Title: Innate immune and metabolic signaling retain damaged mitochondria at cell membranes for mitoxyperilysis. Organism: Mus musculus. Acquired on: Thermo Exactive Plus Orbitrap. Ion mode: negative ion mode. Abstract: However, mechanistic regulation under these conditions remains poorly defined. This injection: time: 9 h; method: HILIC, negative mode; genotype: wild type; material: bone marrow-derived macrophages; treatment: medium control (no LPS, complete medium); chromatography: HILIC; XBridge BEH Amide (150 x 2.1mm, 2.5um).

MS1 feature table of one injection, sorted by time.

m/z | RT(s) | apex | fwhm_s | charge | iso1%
363.956 | 1169 | 5.3e4 | 38 | - | -
319.566 | 1172 | 8.8e5 | 7 | - | -
409.007 | 1172 | 1.4e5 | 24 | - | -
573.014 | 1172 | 8.6e4 | 29 | - | -
267.936 | 1172 | 8.0e4 | 14 | - | -
180.957 | 1172 | 6.8e4 | 68 | - | -
467.941 | 1172 | 6.3e4 | 14 | - | -
144.959 | 1172 | 6.0e4 | 14 | - | -
292.011 | 1172 | 5.8e4 | 29 | - | -
140.974 | 1174 | 1.3e5 | 17 | - | -
348.091 | 1174 | 1.3e5 | 17 | - | -
313.982 | 1174 | 1.0e5 | 91 | - | -
342.140 | 1174 | 9.7e4 | 14 | - | -
301.956 | 1174 | 8.6e4 | 22 | - | -
213.002 | 1174 | 7.2e4 | 33 | - | -
216.928 | 1174 | 4.5e4 | 58 | - | -
266.088 | 1177 | 4.3e5 | 14 | 1 | 19
334.125 | 1177 | 2.9e5 | 19 | - | -
260.136 | 1177 | 2.7e5 | 12 | - | -
285.132 | 1177 | 1.6e5 | 10 | - | -
713.026 | 1177 | 1.3e5 | 10 | - | -
259.141 | 1177 | 1.3e5 | 10 | - | -
307.080 | 1177 | 9.9e4 | 14 | - | -
259.970 | 1177 | 9.0e4 | 17 | - | -
342.200 | 1177 | 8.2e4 | 46 | - | -
169.087 | 1177 | 7.7e4 | 12 | - | -
430.094 | 1177 | 6.8e4 | 10 | - | -
315.982 | 1177 | 5.6e4 | 29 | - | -
402.011 | 1177 | 5.3e4 | 14 | - | -
326.043 | 1179 | 1.1e6 | 10 | - | -
317.058 | 1179 | 1.0e6 | 10 | - | -
333.530 | 1179 | 9.6e5 | 12 | - | -
689.049 | 1179 | 8.2e5 | 12 | 1 | 25
304.061 | 1179 | 7.4e5 | 10 | - | -
667.065 | 1179 | 6.4e5 | 10 | 1 | 24
272.089 | 1179 | 6.0e5 | 10 | - | -
355.010 | 1179 | 6.0e5 | 12 | 2 | 27
328.049 | 1179 | 5.7e5 | 10 | - | -
344.521 | 1179 | 5.4e5 | 12 | - | -
841.101 | 1179 | 5.4e5 | 12 | - | -
328.058 | 1179 | 4.4e5 | 10 | - | -
335.024 | 1179 | 4.1e5 | 10 | - | -
368.554 | 1179 | 4.0e5 | 10 | - | -
128.035 | 1179 | 3.2e5 | 12 | - | -
338.048 | 1179 | 3.1e5 | 10 | - | -
350.040 | 1179 | 2.8e5 | 10 | - | -
361.996 | 1179 | 2.8e5 | 12 | - | -
711.031 | 1179 | 2.3e5 | 12 | - | -
356.008 | 1179 | 2.2e5 | 12 | - | -
426.162 | 1179 | 2.0e5 | 10 | - | -
346.016 | 1179 | 1.8e5 | 10 | - | -
233.979 | 1179 | 1.8e5 | 63 | - | -
771.053 | 1179 | 1.6e5 | 12 | - | -
141.035 | 1179 | 1.5e5 | 34 | - | -
853.057 | 1179 | 1.4e5 | 12 | - | -
363.992 | 1179 | 1.1e5 | 10 | - | -
733.013 | 1179 | 1.1e5 | 12 | - | -
396.012 | 1179 | 1.0e5 | 14 | - | -
144.959 | 1179 | 9.4e4 | 31 | - | -
408.945 | 1179 | 9.1e4 | 41 | - | -
508.164 | 1179 | 8.5e4 | 10 | - | -
211.001 | 1179 | 6.7e4 | 39 | - | -
276.929 | 1179 | 6.6e4 | 14 | - | -
258.047 | 1179 | 5.8e4 | 39 | - | -
230.980 | 1181 | 1.8e5 | 68 | - | -
531.227 | 1181 | 1.3e5 | 10 | - | -
482.756 | 1181 | 6.6e4 | 14 | - | -
340.051 | 1181 | 5.8e4 | 19 | - | -
301.051 | 1181 | 5.7e4 | 46 | - | -
390.001 | 1181 | 4.9e4 | 31 | - | -
485.667 | 1184 | 6.1e5 | 10 | - | -
274.152 | 1184 | 4.4e5 | 12 | 1 | 16
197.970 | 1184 | 1.0e5 | 26 | - | -
208.931 | 1184 | 8.6e4 | 71 | - | -
383.959 | 1184 | 6.2e4 | 17 | - | -
205.160 | 1184 | 5.1e4 | 22 | - | -
417.036 | 1184 | 5.1e4 | 50 | - | -
350.945 | 1184 | 4.9e4 | 56 | - | -
188.986 | 1184 | 4.7e4 | 61 | - | -
846.797 | 1186 | 4.4e5 | 12 | 2 | 96
807.262 | 1186 | 2.4e5 | 10 | - | -
356.155 | 1186 | 1.5e5 | 12 | - | -
141.060 | 1186 | 9.3e4 | 17 | - | -
509.021 | 1186 | 5.9e4 | 15 | - | -
574.994 | 1186 | 5.8e4 | 22 | - | -
234.979 | 1186 | 3.7e4 | 41 | - | -
314.978 | 1189 | 5.2e5 | 70 | - | -
396.981 | 1189 | 4.3e5 | 114 | 1 | 12
628.211 | 1189 | 1.6e5 | 17 | - | -
147.946 | 1189 | 1.5e5 | 53 | - | -
668.203 | 1189 | 1.2e5 | 10 | - | -
154.928 | 1189 | 8.3e4 | 53 | - | -
657.758 | 1189 | 5.4e4 | 15 | - | -
248.987 | 1189 | 4.6e4 | 17 | - | -
140.980 | 1189 | 4.3e4 | 20 | - | -
232.130 | 1191 | 7.4e5 | 15 | - | -
646.221 | 1191 | 4.8e5 | 19 | 1 | 25
314.133 | 1191 | 3.2e5 | 15 | - | -
524.963 | 1191 | 1.8e5 | 10 | - | -
783.248 | 1191 | 1.8e5 | 17 | 1 | 26
396.136 | 1191 | 1.6e5 | 10 | - | -
586.199 | 1191 | 1.6e5 | 17 | 1 | 35
829.273 | 1191 | 1.4e5 | 10 | - | -
181.009 | 1191 | 1.4e5 | 84 | - | -
244.141 | 1191 | 1.2e5 | 15 | - | -
258.913 | 1191 | 9.4e4 | 36 | - | -
239.997 | 1191 | 9.2e4 | 17 | - | -
608.181 | 1191 | 9.2e4 | 10 | - | -
352.006 | 1191 | 8.4e4 | 37 | - | -
526.959 | 1191 | 7.7e4 | 12 | - | -
141.001 | 1191 | 7.2e4 | 27 | - | -
630.465 | 1191 | 7.0e4 | 15 | - | -
136.863 | 1191 | 6.5e4 | 12 | - | -
326.144 | 1191 | 6.4e4 | 12 | - | -
197.093 | 1191 | 4.8e4 | 42 | - | -
341.974 | 1191 | 4.5e4 | 17 | - | -
140.994 | 1191 | 4.1e4 | 29 | - | -
131.035 | 1191 | 3.8e4 | 12 | - | -
481.000 | 1193 | 6.3e5 | 15 | 1 | 15
425.081 | 1193 | 5.8e5 | 10 | - | -
447.062 | 1193 | 2.6e5 | 15 | - | -
502.982 | 1193 | 2.4e5 | 12 | - | -
504.977 | 1193 | 1.0e5 | 12 | - | -
215.051 | 1193 | 5.6e4 | 46 | - | -
729.259 | 1193 | 5.2e4 | 12 | - | -
112.923 | 1193 | 3.9e4 | 39 | - | -
434.178 | 1196 | 2.9e5 | 10 | - | -
93.034 | 1196 | 5.4e4 | 60 | - | -
398.982 | 1196 | 5.0e4 | 32 | - | -
484.993 | 1196 | 5.0e4 | 12 | - | -
215.015 | 1196 | 4.1e4 | 24 | - | -
131.046 | 1196 | 3.6e4 | 71 | - | -
428.068 | 1198 | 8.2e5 | 19 | 1 | 9
510.070 | 1198 | 4.2e5 | 17 | 1 | 12
302.147 | 1198 | 3.8e5 | 12 | - | -
406.086 | 1198 | 2.6e5 | 22 | - | -
592.075 | 1198 | 2.1e5 | 17 | - | -
204.988 | 1198 | 2.0e5 | 22 | - | -
286.991 | 1198 | 1.9e5 | 22 | 1 | 13
503.161 | 1198 | 9.5e4 | 12 | - | -
103.957 | 1198 | 7.6e4 | 44 | - | -
368.995 | 1198 | 7.5e4 | 15 | - | -
250.046 | 1198 | 7.4e4 | 32 | - | -
756.084 | 1198 | 7.3e4 | 15 | - | -
182.059 | 1198 | 6.8e4 | 37 | - | -
330.938 | 1198 | 6.5e4 | 34 | - | -
179.056 | 1198 | 5.8e4 | 27 | - | -
715.244 | 1198 | 5.1e4 | 10 | - | -
529.131 | 1198 | 4.7e4 | 22 | - | -
175.043 | 1198 | 4.0e4 | 22 | - | -
384.021 | 1198 | 3.9e4 | 10 | - | -
134.047 | 1201 | 4.9e5 | 46 | - | -
346.065 | 1201 | 3.4e5 | 24 | 1 | 11
324.083 | 1201 | 3.1e5 | 24 | - | -
99.006 | 1201 | 2.7e5 | 96 | - | -
122.985 | 1201 | 1.5e5 | 52 | - | -
674.080 | 1201 | 1.1e5 | 17 | - | -
316.979 | 1201 | 7.8e4 | 32 | - | -
156.912 | 1201 | 7.0e4 | 41 | - | -
404.024 | 1201 | 4.4e4 | 17 | - | -
354.031 | 1201 | 4.4e4 | 17 | - | -
119.017 | 1203 | 1.0e6 | 131 | - | -
480.183 | 1203 | 9.0e5 | 15 | 1 | 22
143.991 | 1203 | 3.1e5 | 46 | - | -
651.213 | 1203 | 2.7e5 | 10 | 2 | 72
355.160 | 1203 | 2.5e5 | 12 | - | -
179.038 | 1203 | 2.3e5 | 46 | - | -
562.187 | 1203 | 1.8e5 | 12 | - | -
701.738 | 1203 | 1.1e5 | 7 | 2 | 83
414.211 | 1203 | 1.1e5 | 10 | - | -
495.936 | 1203 | 8.5e4 | 17 | - | -
149.945 | 1203 | 6.5e4 | 48 | - | -
584.169 | 1203 | 6.4e4 | 10 | - | -
296.123 | 1203 | 5.2e4 | 10 | - | -
120.017 | 1203 | 5.1e4 | 27 | - | -
502.165 | 1203 | 4.5e4 | 10 | - | -
121.014 | 1203 | 4.4e4 | 15 | - | -
273.157 | 1206 | 9.3e5 | 12 | 1 | 11
265.075 | 1206 | 3.0e5 | 89 | 1 | 10
236.065 | 1206 | 2.8e5 | 41 | - | -
398.130 | 1206 | 1.0e5 | 12 | - | -
287.447 | 1206 | 7.6e4 | 25 | - | -
360.971 | 1206 | 6.0e4 | 20 | - | -
136.863 | 1206 | 5.7e4 | 20 | - | -
156.991 | 1206 | 4.8e4 | 74 | - | -
105.955 | 1206 | 4.4e4 | 20 | - | -
271.006 | 1206 | 3.9e4 | 35 | - | -
540.174 | 1208 | 1.2e6 | 12 | 2 | 48
590.182 | 1208 | 1.1e6 | 10 | 2 | 49
61.018 | 1208 | 1.0e6 | 260 | - | -
599.704 | 1208 | 9.9e5 | 12 | 2 | 49
519.169 | 1208 | 7.1e5 | 12 | 2 | 53
161.046 | 1208 | 3.6e5 | 12 | - | -
560.172 | 1208 | 3.1e5 | 10 | 2 | 43
171.028 | 1208 | 2.8e5 | 48 | - | -
835.287 | 1208 | 2.6e5 | 12 | 1 | 35
113.024 | 1208 | 2.4e5 | 12 | - | -
617.694 | 1208 | 2.1e5 | 12 | 2 | 48
357.189 | 1208 | 2.0e5 | 15 | - | -
590.699 | 1208 | 1.8e5 | 12 | 2 | 64
581.177 | 1208 | 1.7e5 | 10 | - | -
640.706 | 1208 | 1.4e5 | 10 | - | -
182.044 | 1208 | 1.3e5 | 10 | - | -
648.695 | 1208 | 1.2e5 | 12 | - | -
154.051 | 1208 | 1.0e5 | 15 | - | -
221.031 | 1208 | 1.0e5 | 111 | - | -
631.185 | 1208 | 8.9e4 | 10 | 2 | 64
100.040 | 1208 | 7.4e4 | 12 | - | -
184.062 | 1208 | 6.8e4 | 10 | - | -
530.160 | 1208 | 6.5e4 | 10 | - | -
127.040 | 1208 | 4.8e4 | 122 | - | -
144.066 | 1208 | 4.3e4 | 12 | - | -
136.967 | 1208 | 4.3e4 | 60 | - | -
131.035 | 1208 | 4.2e4 | 119 | - | -
670.215 | 1208 | 4.1e4 | 10 | - | -
162.893 | 1208 | 3.8e4 | 62 | - | -
629.716 | 1211 | 7.1e5 | 12 | 2 | 61
328.149 | 1211 | 2.7e5 | 10 | - | -
288.131 | 1211 | 8.1e4 | 10 | - | -
691.240 | 1211 | 7.7e4 | 10 | 2 | 68
233.028 | 1211 | 3.9e4 | 39 | - | -
204.945 | 1211 | 3.7e4 | 119 | - | -
342.139 | 1213 | 1.4e5 | 10 | - | -
202.120 | 1213 | 9.8e4 | 15 | - | -
888.290 | 1213 | 7.9e4 | 12 | 2 | 70
92.928 | 1213 | 3.9e4 | 39 | - | -
89.024 | 1215 | 8.9e5 | 129 | - | -
458.237 | 1215 | 8.0e5 | 10 | 1 | 17
301.163 | 1215 | 3.8e5 | 10 | - | -
230.126 | 1215 | 1.9e5 | 12 | - | -
104.035 | 1215 | 1.8e5 | 20 | - | -
118.051 | 1215 | 1.6e5 | 32 | - | -
803.278 | 1215 | 1.5e5 | 12 | 2 | 86
298.138 | 1215 | 1.2e5 | 10 | - | -
691.725 | 1215 | 7.0e4 | 10 | 2 | 95
247.971 | 1215 | 5.2e4 | 120 | - | -
307.115 | 1215 | 5.0e4 | 32 | - | -
641.715 | 1215 | 4.4e4 | 15 | - | -
782.264 | 1218 | 5.9e5 | 10 | 1 | 29
270.003 | 1218 | 4.2e5 | 131 | - | -
650.721 | 1218 | 3.8e5 | 12 | 2 | 57
469.167 | 1218 | 1.6e5 | 10 | 1 | 21
701.246 | 1218 | 1.4e5 | 10 | 2 | 56
752.755 | 1218 | 7.3e4 | 15 | 2 | 90
130.087 | 1218 | 6.7e4 | 134 | - | -
559.723 | 1218 | 6.7e4 | 10 | - | -
430.213 | 1218 | 5.6e4 | 12 | - | -
215.033 | 1218 | 3.7e4 | 40 | - | -
237.091 | 1220 | 5.0e5 | 99 | 1 | 7
769.263 | 1220 | 4.2e5 | 12 | 3 | 110
125.899 | 1220 | 1.9e5 | 69 | - | -
462.220 | 1220 | 1.4e5 | 10 | - | -
208.935 | 1220 | 6.4e4 | 10 | - | -
195.051 | 1220 | 4.5e4 | 90 | - | -
250.981 | 1220 | 3.9e4 | 12 | - | -
132.868 | 1223 | 1.2e6 | 47 | - | -
134.865 | 1223 | 7.1e5 | 17 | - | -
123.902 | 1223 | 6.9e5 | 70 | - | -
260.125 | 1223 | 3.4e5 | 12 | - | -
136.863 | 1223 | 2.4e5 | 32 | - | -
203.104 | 1223 | 2.3e5 | 15 | - | -
296.123 | 1223 | 1.6e5 | 12 | - | -
479.685 | 1223 | 1.6e5 | 10 | - | -
260.161 | 1223 | 1.4e5 | 12 | - | -
127.897 | 1223 | 9.3e4 | 87 | - | -
221.060 | 1223 | 8.9e4 | 37 | - | -
509.696 | 1223 | 7.9e4 | 10 | - | -
323.078 | 1223 | 5.5e4 | 40 | - | -
88.040 | 1223 | 4.9e4 | 126 | - | -
210.910 | 1223 | 4.6e4 | 76 | - | -
173.004 | 1223 | 3.7e4 | 30 | - | -
530.172 | 1225 | 1.1e6 | 12 | 1 | 20
146.046 | 1225 | 1.0e6 | 100 | 1 | 4
73.029 | 1225 | 6.7e5 | 177 | - | -
836.957 | 1225 | 5.0e5 | 15 | 3 | 111
125.900 | 1225 | 3.3e5 | 72 | - | -
566.695 | 1225 | 2.6e5 | 17 | 2 | 50
246.939 | 1225 | 1.4e5 | 134 | - | -
280.035 | 1225 | 1.4e5 | 45 | - | -
791.522 | 1225 | 1.2e5 | 15 | 2 | 96
308.956 | 1225 | 6.6e4 | 134 | - | -
218.035 | 1225 | 6.1e4 | 54 | - | -
217.989 | 1225 | 6.0e4 | 82 | - | -
228.064 | 1225 | 4.8e4 | 54 | - | -
740.752 | 1225 | 4.2e4 | 25 | 2 | 86
330.060 | 1225 | 3.8e4 | 22 | - | -
271.998 | 1228 | 1.4e5 | 150 | - | -
792.274 | 1228 | 7.6e4 | 12 | - | -
856.502 | 1228 | 6.5e4 | 15 | 2 | 94
802.786 | 1228 | 5.8e4 | 10 | - | -
625.691 | 1228 | 5.1e4 | 10 | - | -
635.619 | 1228 | 3.7e4 | 10 | - | -
557.178 | 1230 | 6.4e5 | 12 | 2 | 46
742.220 | 1230 | 5.5e5 | 17 | 1 | 29
607.702 | 1230 | 3.3e5 | 10 | 2 | 46
128.035 | 1230 | 2.2e5 | 105 | - | -
766.266 | 1230 | 1.6e5 | 15 | 1 | 36
587.183 | 1230 | 1.4e5 | 15 | 1 | 24
548.172 | 1230 | 1.1e5 | 10 | - | -
202.950 | 1230 | 9.8e4 | 136 | - | -
545.268 | 1230 | 7.2e4 | 10 | - | -
804.221 | 1230 | 6.1e4 | 17 | - | -
687.199 | 1230 | 5.7e4 | 15 | - | -
527.167 | 1230 | 5.5e4 | 10 | - | -
707.245 | 1230 | 5.3e4 | 32 | - | -
769.240 | 1230 | 4.6e4 | 17 | - | -
598.697 | 1230 | 4.5e4 | 10 | - | -
337.001 | 1230 | 4.4e4 | 37 | - | -
531.691 | 1233 | 4.9e5 | 10 | 2 | 45
596.231 | 1233 | 2.7e5 | 10 | - | -
287.147 | 1233 | 2.0e5 | 12 | - | -
503.161 | 1233 | 1.6e5 | 17 | 1 | 23
244.141 | 1233 | 1.2e5 | 15 | - | -
239.016 | 1233 | 1.1e5 | 87 | - | -
299.006 | 1233 | 9.4e4 | 15 | - | -
545.171 | 1233 | 9.2e4 | 15 | - | -
383.119 | 1233 | 7.3e4 | 15 | - | -
220.996 | 1233 | 4.5e4 | 10 | - | -
498.681 | 1235 | 1.5e5 | 10 | - | -
638.546 | 1235 | 1.2e5 | 10 | 3 | 65
791.773 | 1235 | 1.0e5 | 25 | - | -
894.811 | 1235 | 8.2e4 | 10 | 2 | 87
174.992 | 1235 | 5.1e4 | 15 | - | -
741.002 | 1235 | 4.4e4 | 17 | - | -
534.076 | 1238 | 9.3e4 | 15 | 2 | 35
444.221 | 1238 | 4.3e4 | 15 | - | -
322.044 | 1238 | 3.8e4 | 67 | - | -
273.157 | 1240 | 5.5e5 | 12 | 1 | 10
132.030 | 1240 | 4.3e5 | 97 | - | -
706.242 | 1240 | 2.1e5 | 25 | 3 | 70
347.059 | 1240 | 1.2e5 | 90 | - | -
700.237 | 1240 | 6.7e4 | 12 | 3 | 107
842.291 | 1240 | 6.5e4 | 30 | 3 | 117
854.967 | 1240 | 6.4e4 | 12 | - | -
174.041 | 1240 | 6.4e4 | 70 | - | -
230.022 | 1240 | 6.1e4 | 92 | - | -
483.263 | 1240 | 4.6e4 | 40 | 2 | 52
775.782 | 1240 | 4.1e4 | 22 | - | -
232.130 | 1243 | 6.7e5 | 15 | 1 | 6
552.714 | 1243 | 3.4e5 | 10 | - | -
323.029 | 1243 | 3.1e5 | 90 | 1 | 10
171.006 | 1243 | 1.7e5 | 85 | - | -
85.029 | 1243 | 1.7e5 | 110 | - | -
398.130 | 1243 | 1.5e5 | 12 | - | -
71.013 | 1243 | 8.3e4 | 107 | - | -
739.923 | 1243 | 8.2e4 | 22 | 3 | 100
560.202 | 1243 | 7.7e4 | 12 | 2 | 52
815.633 | 1243 | 6.9e4 | 12 | 3 | 149
686.233 | 1243 | 5.7e4 | 20 | - | -
422.178 | 1243 | 5.4e4 | 12 | - | -
470.254 | 1243 | 5.4e4 | 89 | 2 | 66
168.991 | 1243 | 5.3e4 | 92 | - | -
898.634 | 1243 | 4.9e4 | 20 | 3 | 83
247.057 | 1243 | 4.0e4 | 85 | - | -
308.098 | 1243 | 3.9e4 | 87 | - | -
270.121 | 1243 | 3.6e4 | 20 | - | -
680.734 | 1245 | 9.7e5 | 12 | 2 | 57
184.986 | 1245 | 7.9e5 | 87 | 1 | 3
494.673 | 1245 | 7.4e5 | 10 | 2 | 39
621.203 | 1245 | 5.1e5 | 12 | 2 | 62
600.196 | 1245 | 2.9e5 | 12 | 2 | 41
202.120 | 1245 | 2.6e5 | 15 | - | -
129.019 | 1245 | 1.8e5 | 87 | - | -
306.960 | 1245 | 1.6e5 | 159 | - | -
671.210 | 1245 | 1.5e5 | 12 | - | -
323.098 | 1245 | 1.5e5 | 10 | - | -
729.721 | 1245 | 1.4e5 | 12 | 2 | 56
579.191 | 1245 | 1.3e5 | 10 | - | -
134.866 | 1245 | 1.2e5 | 50 | - | -
173.009 | 1245 | 1.0e5 | 90 | - | -
671.727 | 1245 | 9.7e4 | 10 | 2 | 69
288.131 | 1245 | 9.3e4 | 22 | - | -
229.012 | 1245 | 9.1e4 | 95 | - | -
864.619 | 1245 | 9.0e4 | 12 | 3 | 103
166.975 | 1245 | 8.0e4 | 32 | - | -
835.287 | 1245 | 7.6e4 | 20 | 1 | 41
574.056 | 1245 | 7.0e4 | 12 | - | -
382.368 | 1245 | 5.8e4 | 10 | - | -
772.266 | 1245 | 5.5e4 | 10 | - | -
179.056 | 1245 | 5.5e4 | 12 | - | -
883.662 | 1245 | 4.8e4 | 15 | - | -
248.033 | 1245 | 3.9e4 | 40 | - | -
261.073 | 1245 | 3.8e4 | 72 | - | -
111.009 | 1248 | 5.1e5 | 95 | 1 | 4
115.004 | 1248 | 3.3e5 | 82 | - | -
698.722 | 1248 | 2.3e5 | 12 | 2 | 50
710.744 | 1248 | 1.7e5 | 10 | 2 | 56
96.960 | 1248 | 1.4e5 | 42 | - | -
665.216 | 1248 | 6.0e4 | 12 | - | -
245.086 | 1248 | 6.0e4 | 57 | - | -
298.138 | 1248 | 5.5e4 | 12 | - | -
772.027 | 1248 | 4.8e4 | 17 | - | -
191.083 | 1248 | 3.9e4 | 80 | - | -
198.983 | 1248 | 3.7e4 | 97 | - | -
598.283 | 1250 | 6.9e4 | 20 | - | -
567.720 | 1250 | 5.8e4 | 10 | - | -
731.749 | 1253 | 7.8e5 | 12 | 2 | 61
307.080 | 1253 | 1.3e5 | 92 | - | -
100.040 | 1253 | 1.1e5 | 15 | - | -
811.631 | 1253 | 1.1e5 | 10 | - | -
